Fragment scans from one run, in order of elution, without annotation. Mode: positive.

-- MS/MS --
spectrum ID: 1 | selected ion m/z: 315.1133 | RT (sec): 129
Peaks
105.031|33.9
106.035|10.6
118.066|8.3
121.101|5.9
123.109|6.5
133.066|6.2
149.021|6.2
149.058|100.0
150.062|11.8
151.149|5.9
161.014|5.6
163.072|6.5
173.124|6.5
176.050|7.4
177.087|4.7
227.097|6.2
230.010|5.6
236.056|6.2
243.900|6.5
251.235|5.9
256.229|5.6
270.035|6.8
272.271|5.6
290.887|6.2
295.111|6.8
313.159|6.2

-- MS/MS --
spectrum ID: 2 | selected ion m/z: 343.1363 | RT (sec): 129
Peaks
105.032|48.4
106.036|9.4
120.064|4.3
137.026|5.3
139.074|5.0
145.060|4.6
163.074|100.0
164.075|17.8
165.058|4.3
171.063|5.3
175.096|5.9
181.048|8.4
185.078|5.0
211.166|4.6
237.077|5.3
257.246|6.2
261.016|4.8
263.040|5.0
268.062|5.7
309.105|4.6
317.197|4.6
327.186|4.3
341.148|4.3

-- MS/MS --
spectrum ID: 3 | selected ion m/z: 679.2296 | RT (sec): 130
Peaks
105.035|4.8
111.076|5.6
149.053|4.1
150.061|5.6
159.080|4.5
176.108|4.5
267.132|5.0
334.210|5.2
335.786|4.1
337.103|64.1
338.104|15.6
365.133|100.0
365.239|3.9
366.137|40.9
367.143|12.5
434.094|6.9
441.168|4.3
501.154|5.0
535.091|4.8
571.009|4.8

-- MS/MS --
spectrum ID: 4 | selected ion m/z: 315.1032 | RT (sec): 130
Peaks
102.090|5.2
103.092|5.0
105.033|42.2
106.036|6.5
115.050|5.2
138.066|5.0
149.058|100.0
150.061|25.3
151.036|10.4
151.071|11.4
171.105|5.5
175.070|6.9
177.091|8.2
178.095|5.2
181.047|9.7
193.053|6.0
193.081|5.2
194.057|5.2
206.066|6.0
209.080|5.2
236.080|6.5
245.231|5.7
253.104|5.7
263.111|5.7
268.176|6.2
283.117|5.2
283.154|5.2
303.050|5.7

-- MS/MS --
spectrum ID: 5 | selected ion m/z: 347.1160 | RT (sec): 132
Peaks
110.039|5.9
119.087|6.4
121.065|24.2
125.061|7.6
137.059|5.5
145.045|5.7
153.053|10.4
154.061|19.1
157.048|6.8
163.073|6.8
164.077|12.1
165.077|7.0
169.046|5.1
170.054|5.5
173.093|7.4
177.120|5.3
185.080|100.0
186.082|22.3
213.121|6.8
214.132|5.3
225.106|5.1
231.057|7.9
239.140|6.8
240.148|8.9
241.155|12.3
278.078|5.5
291.159|5.1
347.112|5.5

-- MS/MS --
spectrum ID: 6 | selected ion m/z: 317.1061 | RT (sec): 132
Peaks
105.031|30.1
106.042|7.6
109.061|7.3
117.055|5.9
134.051|5.6
149.058|100.0
150.061|16.0
150.093|7.9
155.039|6.5
155.063|5.9
162.025|5.9
167.067|6.2
168.106|6.2
169.121|7.3
170.061|5.6
177.006|6.7
177.092|6.2
194.055|14.3
197.080|7.0
202.223|6.2
213.164|7.6
226.116|5.9
237.114|9.8
251.087|9.6
263.087|9.6
302.099|7.6
315.144|6.2
315.288|5.9

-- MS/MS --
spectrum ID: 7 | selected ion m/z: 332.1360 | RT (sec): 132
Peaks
98.974|3.6
105.031|25.2
106.036|10.0
118.059|3.2
120.053|2.8
121.063|2.8
123.111|2.9
124.006|2.7
137.057|9.1
143.999|3.8
149.058|100.0
150.063|10.5
151.073|3.6
152.067|3.5
159.087|5.3
166.058|2.8
167.066|5.2
173.082|3.1
180.077|3.5
188.062|3.4
193.017|3.1
197.071|2.9
205.091|3.1
215.020|2.9
283.087|2.8
301.104|3.2
312.192|2.9
317.140|2.9

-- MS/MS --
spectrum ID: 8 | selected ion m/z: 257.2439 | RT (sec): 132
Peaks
93.072|6.0
103.073|11.7
111.079|5.7
115.077|6.6
121.096|6.3
131.103|7.2
136.103|7.5
152.996|5.7
159.140|6.9
163.072|26.4
185.160|6.3
197.077|7.2
197.183|7.2
198.141|6.9
199.060|6.3
202.192|6.3
214.184|6.9
215.204|5.7
220.220|5.7
223.097|7.5
233.044|19.2
238.091|9.7
239.126|9.5
240.126|5.7
255.073|7.7
255.118|8.9
255.223|10.3
257.246|100.0

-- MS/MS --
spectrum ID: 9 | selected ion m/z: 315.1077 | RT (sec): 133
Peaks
91.051|7.0
105.032|47.8
136.017|8.7
149.058|100.0
150.063|21.7
151.030|8.4
163.036|7.0
163.074|7.4
166.086|7.4
167.033|7.4
176.047|7.7
177.093|14.7
179.034|7.4
188.075|8.4
191.069|7.4
194.054|8.0
195.061|9.4
199.097|7.0
201.960|7.4
209.083|11.0
214.997|7.0
220.102|7.7
227.084|7.0
234.071|7.0
251.083|7.4
263.084|15.7
272.264|7.7
279.229|8.4

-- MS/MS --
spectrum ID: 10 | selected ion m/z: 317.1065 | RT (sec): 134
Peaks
105.032|36.0
106.036|8.3
130.061|7.3
138.131|7.3
148.030|7.6
149.058|100.0
150.065|21.0
164.040|8.6
167.182|7.6
178.075|8.9
179.029|16.6
195.063|12.4
196.059|8.3
197.080|24.8
209.082|18.8
210.068|7.6
210.093|8.0
218.042|8.6
223.062|8.3
223.089|7.6
227.093|23.3
250.074|8.0
263.090|18.2
266.187|10.5
271.111|7.6
281.099|7.6
282.095|7.6
297.081|8.6

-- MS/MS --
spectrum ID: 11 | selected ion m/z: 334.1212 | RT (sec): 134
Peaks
104.960|3.2
105.033|33.9
106.035|8.7
121.077|3.7
123.047|3.1
127.033|3.9
137.058|7.4
142.061|3.1
144.082|3.2
149.059|100.0
150.063|20.9
150.086|3.4
152.045|3.2
159.096|3.2
160.077|3.7
167.068|5.3
187.141|3.7
188.070|8.5
205.104|3.9
219.970|3.2
267.997|3.2
268.159|3.9
281.134|3.9
289.178|3.7
296.205|4.0
303.120|4.2
315.122|3.5
325.082|3.9

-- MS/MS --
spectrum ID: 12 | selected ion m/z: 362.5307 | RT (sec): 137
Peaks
105.032|13.9
115.050|2.9
116.051|4.9
118.040|2.8
118.085|2.7
143.116|2.6
149.022|2.6
151.037|2.9
163.072|100.0
164.078|12.3
165.081|2.8
183.185|2.8
186.111|2.6
213.019|3.3
241.036|2.6
262.138|2.7
297.133|3.2
305.168|2.7
321.970|3.0
336.048|2.8
340.088|2.8
343.150|6.2
344.154|6.5
345.181|3.2
347.145|3.3
359.157|2.7
359.982|3.5
360.179|3.2

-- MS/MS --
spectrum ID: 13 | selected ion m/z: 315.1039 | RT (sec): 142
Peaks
88.026|5.6
105.032|24.4
106.036|9.8
110.033|5.6
116.966|5.6
141.051|9.0
149.058|100.0
150.060|29.3
151.040|6.6
152.068|4.9
155.066|5.1
155.106|9.3
165.081|5.1
170.972|5.9
175.073|5.1
177.080|4.9
184.164|4.9
189.123|5.4
223.059|4.6
236.997|5.1
241.079|4.9
253.054|5.1
254.073|5.1
255.273|4.6
266.055|4.9
274.049|4.6
279.144|5.9
301.086|4.9

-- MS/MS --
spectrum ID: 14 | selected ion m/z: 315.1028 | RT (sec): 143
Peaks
103.074|3.3
105.032|17.4
105.062|3.0
109.102|3.3
111.044|3.2
146.060|3.0
149.058|100.0
150.060|11.7
150.983|3.0
151.147|3.0
167.077|3.0
181.047|3.3
185.060|3.9
197.113|3.0
199.086|3.2
201.974|3.5
205.093|3.0
209.071|3.0
215.012|3.7
221.163|3.5
231.051|3.3
234.165|3.2
263.163|3.5
265.139|3.2
267.083|3.6
283.804|3.5
296.054|3.3
313.133|3.2

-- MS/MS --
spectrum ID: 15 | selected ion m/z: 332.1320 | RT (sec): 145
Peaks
105.031|11.4
126.051|1.9
130.092|1.7
149.058|100.0
150.061|14.7
151.062|3.5
172.117|2.6
188.118|1.7
209.120|1.9
216.030|1.8
218.069|2.0
218.098|1.9
223.053|1.9
231.184|2.2
234.077|1.9
249.106|2.2
256.115|2.1
266.924|1.8
287.045|2.7
287.121|3.0
293.099|1.8
300.032|2.0
300.146|2.3
313.061|2.8
317.130|1.9
320.100|1.9
329.098|1.9
330.223|2.6

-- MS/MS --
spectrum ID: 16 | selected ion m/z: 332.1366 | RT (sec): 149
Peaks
102.090|2.8
105.032|38.8
106.032|3.5
108.054|4.2
121.063|3.1
139.037|3.1
149.018|2.7
149.058|100.0
150.062|10.6
151.064|3.7
151.142|3.8
161.065|3.4
166.038|3.0
167.087|3.0
174.067|3.4
183.107|3.0
194.076|3.5
209.005|3.0
231.166|3.8
234.190|3.0
245.115|2.7
260.075|2.8
277.167|3.1
285.148|3.0
295.189|3.0
312.098|3.0
313.128|3.5
313.268|3.4

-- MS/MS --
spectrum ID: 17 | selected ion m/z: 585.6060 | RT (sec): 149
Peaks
149.030|29.1
162.045|35.5
176.090|48.1
181.057|76.0
207.089|29.1
237.114|34.2
249.069|31.6
251.109|29.1
254.108|29.1
267.122|31.6
267.163|34.2
295.104|30.4
308.023|29.1
329.668|34.2
337.103|100.0
361.168|59.5
365.127|48.1
409.233|32.9
451.074|29.1
485.277|35.5
497.653|30.4
513.099|32.9
529.994|31.6
551.304|30.4
553.818|30.4
570.448|30.4
583.195|30.4
583.725|34.2

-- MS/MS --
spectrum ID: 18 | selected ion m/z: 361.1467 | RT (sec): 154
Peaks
103.058|3.4
105.032|31.6
107.029|3.2
116.052|2.8
122.036|3.1
123.042|3.8
132.104|2.9
137.055|3.4
163.074|100.0
164.079|16.1
165.080|5.5
166.061|3.4
175.107|3.2
183.099|2.9
195.117|3.4
232.071|3.2
241.104|2.9
254.016|2.9
258.900|3.1
291.179|2.9
295.046|4.8
305.130|2.9
309.158|3.2
313.103|2.9
318.041|2.9
319.077|3.1
321.069|3.4
325.240|3.1

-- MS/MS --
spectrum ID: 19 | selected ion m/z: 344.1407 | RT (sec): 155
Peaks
95.048|6.0
105.032|52.2
108.088|5.8
127.100|5.3
130.074|5.3
137.058|4.8
147.045|6.0
153.015|5.5
163.074|100.0
164.076|13.6
165.075|4.8
175.039|6.0
181.047|9.9
182.057|7.9
193.092|4.8
197.052|6.0
199.187|4.8
209.094|4.8
213.159|9.7
256.059|5.1
283.084|6.0
298.083|7.4
304.072|5.5
314.114|6.0
325.088|7.6
327.046|5.3
327.089|9.7
328.132|6.5

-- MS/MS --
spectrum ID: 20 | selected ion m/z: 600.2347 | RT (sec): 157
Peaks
145.062|7.1
159.081|15.1
185.047|6.6
187.070|13.4
204.074|8.0
217.080|7.4
221.123|7.4
231.082|6.6
249.111|100.0
250.114|16.8
251.123|15.7
262.112|6.8
265.103|14.0
267.121|71.5
268.127|14.2
283.149|6.6
283.174|7.1
337.104|18.5
346.127|8.5
365.131|18.2
366.143|16.2
367.120|6.8
417.180|6.6
450.226|6.6
451.112|6.8
541.211|6.6
582.069|7.4
583.380|7.7

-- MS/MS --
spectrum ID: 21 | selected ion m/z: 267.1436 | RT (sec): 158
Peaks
115.046|8.6
117.067|6.7
122.070|4.8
128.061|11.9
129.065|7.1
143.084|6.3
144.055|4.5
146.067|5.2
155.057|6.7
156.058|4.5
161.095|4.5
163.071|5.6
168.114|4.7
171.077|4.8
173.059|10.2
175.074|8.8
206.089|4.8
207.094|9.1
208.098|4.7
219.097|12.9
231.100|6.3
237.112|4.7
249.111|100.0
249.149|8.2
250.112|20.5
251.160|5.8
265.104|7.8
265.138|16.8

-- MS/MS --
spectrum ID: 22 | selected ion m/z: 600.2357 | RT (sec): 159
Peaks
128.063|3.4
130.071|3.0
131.082|3.2
145.062|3.5
159.079|5.1
161.094|2.7
187.075|5.3
188.079|3.9
204.075|2.5
216.080|2.7
217.085|3.4
219.098|2.3
231.101|4.4
233.114|2.3
235.094|2.3
249.111|100.0
250.114|17.1
251.126|9.9
252.128|4.6
261.110|2.4
265.102|2.4
266.106|3.5
267.121|53.5
268.123|10.8
269.130|3.1
283.144|2.9
365.131|7.3
411.175|2.3

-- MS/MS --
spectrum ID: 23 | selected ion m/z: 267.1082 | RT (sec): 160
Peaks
115.053|14.8
116.062|8.7
127.054|5.7
128.062|6.2
129.068|6.0
131.048|4.7
132.056|4.9
141.068|6.5
142.077|4.7
143.050|4.7
145.063|3.8
157.061|4.5
158.071|4.2
159.081|4.4
160.052|4.2
161.092|6.3
187.073|4.7
189.089|5.6
190.098|4.1
217.082|4.1
219.100|7.3
221.115|3.8
231.098|4.8
235.090|4.3
249.110|100.0
250.115|18.5
251.118|4.1
265.142|5.4

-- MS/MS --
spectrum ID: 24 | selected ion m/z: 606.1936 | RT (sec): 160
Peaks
110.101|19.1
120.079|24.5
163.077|22.7
181.044|20.0
203.018|20.0
207.029|22.7
245.069|20.9
249.112|28.2
252.115|20.0
267.155|67.3
273.026|20.9
283.107|21.8
285.115|22.7
335.171|19.1
337.102|21.8
339.110|20.9
360.050|20.9
365.134|100.0
366.132|20.0
425.176|21.8
491.115|20.0
519.677|21.8
584.509|22.7
591.362|19.1
602.704|28.2
603.210|46.4
603.737|23.6
604.202|27.3

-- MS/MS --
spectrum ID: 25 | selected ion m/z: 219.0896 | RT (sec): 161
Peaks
105.032|100.0
111.078|30.6
115.052|48.6
127.046|33.3
128.060|36.1
129.053|31.9
129.070|36.1
131.046|30.6
143.084|33.3
156.058|52.8
157.061|51.4
158.051|36.1
159.083|58.3
173.081|91.6
174.067|55.6
175.066|36.1
178.029|31.9
179.004|33.3
181.127|30.6
189.089|88.9
190.093|54.2
191.105|72.2
194.137|41.7
195.094|30.6
201.089|50.0
202.096|36.1
215.023|31.9
217.102|90.3

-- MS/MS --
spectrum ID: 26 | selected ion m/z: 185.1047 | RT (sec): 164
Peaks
93.070|40.6
96.084|30.4
97.967|100.0
99.968|33.3
105.934|30.4
109.063|39.1
113.090|29.0
113.961|31.9
117.982|39.1
123.078|30.4
127.094|36.2
128.949|33.3
128.985|29.0
131.087|40.6
141.962|30.4
142.065|33.3
145.933|27.5
151.076|30.4
153.055|30.4
160.072|40.6
162.899|30.4
163.936|44.9
166.084|31.9
168.972|27.5
178.066|36.2
180.959|27.5
181.944|29.0
183.061|29.0

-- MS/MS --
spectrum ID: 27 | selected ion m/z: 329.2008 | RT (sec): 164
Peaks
105.030|33.2
114.048|7.8
123.078|6.6
137.095|6.9
149.059|100.0
155.078|7.5
155.104|12.7
157.064|6.6
163.077|8.7
175.129|9.5
187.113|6.9
189.096|11.6
191.179|7.8
207.104|6.9
210.061|6.6
211.169|6.9
218.104|6.9
220.088|7.2
249.084|8.7
265.140|7.8
267.154|11.3
279.247|8.4
285.279|9.8
286.280|16.5
309.098|7.2
309.175|6.9
311.203|7.2
327.164|7.5

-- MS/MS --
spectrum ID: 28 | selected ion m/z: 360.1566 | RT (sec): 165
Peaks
92.014|3.3
96.051|3.5
105.032|40.6
109.063|3.5
116.052|3.3
119.085|4.1
135.045|3.8
163.074|100.0
164.077|18.1
167.074|4.6
175.065|3.9
175.107|3.5
179.051|3.3
185.112|3.5
188.145|3.9
194.129|3.3
212.042|3.8
213.118|3.9
239.074|3.8
279.975|3.8
282.031|4.6
285.122|6.6
291.091|3.8
297.040|3.5
311.125|3.6
312.073|3.5
314.088|3.8
343.159|3.5

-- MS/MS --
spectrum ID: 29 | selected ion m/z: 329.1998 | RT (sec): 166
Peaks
96.053|10.3
103.052|8.8
105.032|16.5
105.066|10.3
110.068|9.6
125.095|8.4
128.985|9.6
145.069|9.6
149.060|100.0
167.074|8.4
183.137|9.6
194.038|10.0
234.120|9.2
238.094|8.8
242.090|8.4
247.136|8.8
253.117|8.4
255.093|9.6
268.271|9.2
269.085|11.9
271.143|8.4
275.086|9.6
277.062|9.6
286.273|13.0
303.306|10.0
304.293|10.0
311.206|8.8
314.170|8.8

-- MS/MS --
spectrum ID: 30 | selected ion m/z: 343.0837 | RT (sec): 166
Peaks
105.032|29.1
119.081|3.6
122.032|3.2
125.095|3.4
133.066|3.7
137.057|5.9
151.071|3.4
161.054|3.6
163.074|100.0
164.079|9.8
165.079|5.4
167.110|3.4
181.048|42.7
182.053|3.4
185.117|5.0
191.039|3.7
194.096|3.3
199.063|5.6
199.090|3.3
227.028|4.4
251.128|3.7
266.041|3.3
305.182|4.8
319.108|5.6
325.089|6.6
327.013|3.3
341.159|5.1
341.283|3.7

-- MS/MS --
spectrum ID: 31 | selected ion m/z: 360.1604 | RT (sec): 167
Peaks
105.032|24.1
106.034|7.2
121.024|4.1
123.042|3.4
137.053|3.4
149.052|4.3
163.074|100.0
164.075|17.6
167.068|6.2
178.998|3.8
181.068|4.1
197.048|3.6
235.073|6.5
243.053|3.8
249.144|3.6
250.085|3.6
253.117|4.1
265.082|3.6
265.172|3.8
282.088|4.0
285.114|4.1
287.122|4.0
299.124|4.3
303.077|4.0
310.081|4.1
339.677|3.8
342.206|3.6
346.086|4.0

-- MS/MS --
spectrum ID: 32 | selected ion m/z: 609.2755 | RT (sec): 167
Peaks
105.033|6.5
133.072|7.2
149.055|7.5
184.085|6.9
230.061|7.2
240.129|6.5
260.143|6.5
267.153|100.0
268.158|12.1
269.163|6.5
294.135|12.4
295.159|11.1
297.129|7.2
315.133|6.9
322.127|7.2
328.197|6.5
337.105|8.2
351.145|7.2
351.221|8.2
365.134|22.9
366.132|11.8
377.153|6.9
383.446|6.9
419.769|8.2
509.139|8.5
529.669|6.9
590.355|6.9
591.359|7.2

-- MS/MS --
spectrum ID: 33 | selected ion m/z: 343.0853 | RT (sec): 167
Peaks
99.043|3.1
105.032|28.1
106.037|5.6
108.019|2.3
122.030|2.6
137.019|2.4
138.028|4.6
140.045|5.0
141.051|3.0
149.047|2.5
163.074|100.0
163.131|2.6
164.078|11.1
169.993|2.4
181.048|56.3
182.054|5.6
189.101|2.4
239.108|2.5
245.153|2.5
249.131|2.5
268.045|2.4
283.088|3.7
283.151|2.5
325.090|12.2
326.090|3.1
327.096|2.4
331.221|2.5
340.869|2.5

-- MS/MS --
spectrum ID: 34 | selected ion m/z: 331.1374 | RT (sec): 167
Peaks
101.062|6.9
105.032|41.9
115.054|6.3
122.033|6.3
131.087|6.1
142.073|6.1
149.058|100.0
150.061|9.6
151.110|6.6
155.095|6.3
163.073|11.7
166.088|6.9
169.059|13.5
176.045|6.9
186.122|6.6
197.079|6.6
210.071|6.6
221.083|8.6
221.108|7.6
237.097|6.6
277.175|7.9
281.116|9.4
282.108|6.9
284.165|6.3
285.109|14.2
287.125|29.4
312.182|7.1
313.140|6.3

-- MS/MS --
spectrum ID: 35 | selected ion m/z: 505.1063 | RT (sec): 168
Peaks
139.072|27.9
160.994|36.8
181.051|89.7
183.000|27.9
195.094|27.9
206.069|27.9
209.147|38.2
213.178|30.9
216.975|42.7
227.166|27.9
237.009|30.9
244.039|35.3
249.113|30.9
256.147|27.9
261.102|54.4
265.137|44.1
267.158|100.0
269.137|27.9
276.033|27.9
317.112|36.8
342.107|33.8
345.111|27.9
351.098|27.9
359.096|32.4
361.045|33.8
407.108|32.4
437.214|29.4
453.247|48.5

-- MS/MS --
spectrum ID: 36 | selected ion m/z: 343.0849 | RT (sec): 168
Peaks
97.028|10.1
98.033|5.8
105.032|40.4
106.033|5.5
107.085|3.9
109.030|5.8
135.043|4.2
140.046|4.7
143.105|4.1
149.057|4.1
155.068|16.2
163.074|100.0
163.131|8.8
164.077|14.1
171.063|4.1
181.048|56.6
186.051|4.1
199.059|6.3
223.124|4.2
251.087|4.5
275.195|4.4
284.093|5.2
295.128|5.8
325.091|20.5
326.094|7.0
327.086|8.3
341.155|4.7
341.265|6.2

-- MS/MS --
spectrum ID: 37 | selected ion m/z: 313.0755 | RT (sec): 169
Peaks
105.033|33.2
105.069|7.5
115.056|8.1
125.044|8.1
128.063|7.2
149.058|100.0
150.063|8.1
151.038|25.7
153.091|7.8
155.105|7.8
173.055|7.5
177.086|7.2
193.042|8.8
200.085|8.1
211.069|7.5
216.121|8.8
222.030|8.8
227.055|7.5
227.085|7.2
228.081|8.1
237.026|7.2
241.085|8.5
277.118|8.8
279.140|7.8
281.141|7.5
296.242|8.1
311.104|7.5
311.160|7.5

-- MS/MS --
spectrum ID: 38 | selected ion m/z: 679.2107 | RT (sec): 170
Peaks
137.063|5.3
163.044|4.2
167.072|5.9
173.050|5.1
182.051|7.6
192.992|5.5
195.055|4.6
245.062|5.1
301.101|7.4
302.123|4.6
311.087|4.8
313.096|4.4
335.065|4.6
337.103|48.4
338.102|11.2
365.133|100.0
366.137|33.7
367.146|9.5
367.215|4.6
433.187|5.1
506.670|5.1
522.114|5.1
530.082|5.3
547.208|4.6
555.213|4.8
565.237|4.4
565.426|4.4
618.086|5.1

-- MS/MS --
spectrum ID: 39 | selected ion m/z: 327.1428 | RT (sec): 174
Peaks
91.056|9.9
94.045|9.9
98.986|10.6
115.051|10.3
121.063|14.6
128.061|17.6
131.048|14.2
133.062|16.2
137.058|64.3
151.076|13.9
155.044|9.9
155.103|14.6
159.072|12.6
159.102|10.6
163.073|55.6
175.071|13.9
185.112|12.9
203.103|14.9
261.038|11.9
267.263|13.6
282.084|15.9
285.061|14.9
285.277|100.0
286.274|20.5
295.130|21.5
303.289|34.8
325.157|11.6
325.196|38.1

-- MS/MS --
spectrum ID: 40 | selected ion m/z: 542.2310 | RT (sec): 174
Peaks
94.042|7.4
122.031|9.9
131.114|8.4
133.064|11.8
134.095|8.4
135.080|11.5
137.059|76.5
138.061|13.0
163.073|17.0
177.089|13.9
181.050|10.8
188.075|7.7
203.100|11.8
267.156|14.9
272.098|8.4
281.170|15.2
295.131|33.1
296.144|7.7
327.157|100.0
328.158|29.1
345.166|26.6
346.175|10.5
351.169|9.0
363.177|14.2
395.167|8.1
431.942|8.4
448.738|9.3
498.507|10.5

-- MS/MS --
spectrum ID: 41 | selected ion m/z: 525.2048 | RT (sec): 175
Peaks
131.088|8.5
133.095|7.4
135.075|7.6
137.058|96.8
138.060|11.5
163.070|20.0
176.071|9.7
177.088|12.6
179.067|8.2
181.048|12.1
252.030|7.4
263.099|7.4
267.158|18.8
285.130|18.2
295.132|37.1
296.135|18.2
297.136|12.4
327.158|100.0
328.159|35.0
343.098|14.7
344.156|11.5
345.167|20.6
346.178|9.7
362.189|8.8
365.129|48.8
366.132|13.5
408.156|7.4
438.192|7.6

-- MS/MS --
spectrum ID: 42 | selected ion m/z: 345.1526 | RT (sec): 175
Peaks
94.038|5.8
105.032|35.5
106.036|6.4
115.050|7.2
122.040|11.1
137.018|6.4
137.057|14.1
139.065|10.6
149.057|6.6
151.054|6.1
151.074|13.0
155.105|6.9
159.115|6.6
163.036|5.8
163.074|100.0
164.077|20.7
165.082|6.1
175.070|6.9
181.049|10.3
185.112|8.8
189.090|5.8
191.028|10.3
275.176|8.0
282.950|6.6
294.169|7.4
295.133|6.9
309.157|11.1
319.108|8.8

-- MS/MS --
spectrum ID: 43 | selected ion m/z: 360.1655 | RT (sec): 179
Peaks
101.022|3.3
105.032|30.3
106.034|10.6
109.098|3.1
116.050|4.9
131.089|4.1
137.057|3.6
139.076|3.3
143.103|2.9
162.927|2.9
163.073|100.0
164.077|14.1
165.078|5.3
167.072|3.2
175.120|4.0
199.187|3.1
221.106|3.1
229.070|2.9
236.095|3.9
241.986|3.2
247.127|2.9
263.082|4.5
267.083|3.3
280.151|2.9
287.152|2.9
310.088|3.7
341.089|3.1
358.259|4.9

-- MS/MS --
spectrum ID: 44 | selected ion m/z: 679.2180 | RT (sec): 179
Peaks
149.056|6.7
156.085|5.9
163.070|6.5
181.995|5.9
185.130|7.5
233.077|5.9
234.108|7.3
239.144|5.6
265.105|7.5
310.043|6.5
335.151|6.7
337.103|81.2
337.166|6.7
338.106|31.7
339.114|5.6
339.190|5.6
341.045|5.9
341.159|5.9
352.194|6.7
365.133|100.0
365.189|8.6
366.137|39.0
367.143|6.5
367.211|10.8
368.241|5.9
371.119|6.2
435.275|5.9
676.308|5.6

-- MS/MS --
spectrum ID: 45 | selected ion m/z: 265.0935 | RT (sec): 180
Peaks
97.065|15.0
107.046|11.6
109.102|17.9
115.053|29.5
116.058|11.6
145.065|35.3
146.067|15.0
146.108|14.0
151.152|14.0
159.076|12.6
173.059|85.5
174.060|20.3
179.085|14.0
190.060|49.3
202.057|12.6
203.001|12.1
203.071|15.0
205.084|100.0
206.090|21.7
207.089|17.9
209.115|24.6
217.085|38.2
227.060|20.8
230.139|22.2
247.103|12.1
249.150|21.3
263.082|26.1
263.124|25.6

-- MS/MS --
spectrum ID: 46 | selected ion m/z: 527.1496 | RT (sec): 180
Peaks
95.052|9.5
108.015|6.2
110.032|7.9
125.057|10.6
126.058|6.0
141.048|6.2
149.059|6.2
153.053|14.9
154.063|7.3
156.068|6.8
181.048|100.0
181.122|6.0
182.055|19.0
185.079|22.0
199.063|9.5
259.165|6.0
277.032|7.1
286.755|6.8
301.107|6.0
325.089|12.2
328.204|7.3
337.104|17.4
343.097|12.0
344.105|8.7
365.133|13.9
366.142|7.1
399.113|6.0
424.184|6.2

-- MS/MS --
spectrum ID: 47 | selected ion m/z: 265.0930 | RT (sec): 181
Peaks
95.089|10.8
109.100|10.0
115.051|23.6
127.050|10.8
128.059|11.3
133.061|11.0
145.063|27.8
171.100|9.5
173.058|56.4
174.061|12.8
187.071|10.0
190.062|40.1
191.102|9.3
203.069|17.0
205.084|100.0
206.089|11.3
209.116|43.1
217.084|34.6
218.087|9.5
223.092|12.8
227.054|9.8
229.140|9.5
231.136|12.3
235.098|15.0
245.070|22.8
249.146|22.8
263.082|11.0
263.122|10.5

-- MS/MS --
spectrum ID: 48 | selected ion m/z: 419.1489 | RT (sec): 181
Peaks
107.050|8.7
116.051|10.2
117.071|9.8
128.061|9.4
131.082|11.2
145.063|28.1
156.056|10.2
167.070|15.0
190.063|28.2
202.060|8.3
203.071|8.3
205.084|100.0
206.087|10.8
217.084|46.5
223.092|14.0
235.094|42.9
236.093|13.2
247.092|14.0
265.106|15.4
266.111|11.8
291.101|8.5
323.124|8.9
330.107|24.2
331.113|15.6
371.147|9.8
383.147|21.5
384.148|10.2
401.159|14.2

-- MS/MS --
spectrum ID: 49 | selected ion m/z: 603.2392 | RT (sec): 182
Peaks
163.075|7.8
181.047|8.5
197.046|5.5
209.046|16.7
211.095|9.7
227.058|23.3
245.067|36.2
246.073|10.0
249.068|5.7
259.084|5.1
261.106|15.3
263.078|32.6
264.086|5.1
287.146|5.1
291.112|5.7
323.098|5.5
324.107|5.5
326.014|5.1
337.237|5.5
359.186|6.1
361.124|5.1
365.131|19.1
366.143|8.5
415.160|100.0
415.426|5.7
416.163|18.4
433.184|10.2
601.338|5.1

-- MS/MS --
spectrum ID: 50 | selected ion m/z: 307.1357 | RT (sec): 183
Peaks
118.039|68.4
118.998|57.9
141.050|65.8
141.095|60.5
150.981|57.9
195.102|65.8
203.174|60.5
215.090|57.9
225.014|55.3
226.959|57.9
230.067|50.0
230.148|57.9
235.006|79.0
243.077|65.8
247.233|50.0
249.140|55.3
263.201|50.0
271.235|55.3
277.207|60.5
281.111|39.5
291.119|55.3
295.083|50.0
305.135|100.0
305.168|65.8

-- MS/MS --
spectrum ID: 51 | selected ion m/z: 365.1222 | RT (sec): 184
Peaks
105.034|47.6
108.046|52.4
121.044|57.1
121.068|64.3
122.030|57.1
123.114|54.7
133.063|54.7
148.090|54.7
149.030|57.1
163.075|57.1
189.057|66.7
209.120|71.4
214.065|52.4
230.142|54.7
238.091|50.0
243.095|100.0
254.085|50.0
261.118|61.9
262.150|54.7
263.098|50.0
321.161|57.1
325.088|57.1
331.129|61.9
348.327|50.0
349.207|59.5
355.713|64.3
363.157|50.0
363.190|57.1

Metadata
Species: Homo sapiens
Instrument: maXis
Material: skin swab
Title: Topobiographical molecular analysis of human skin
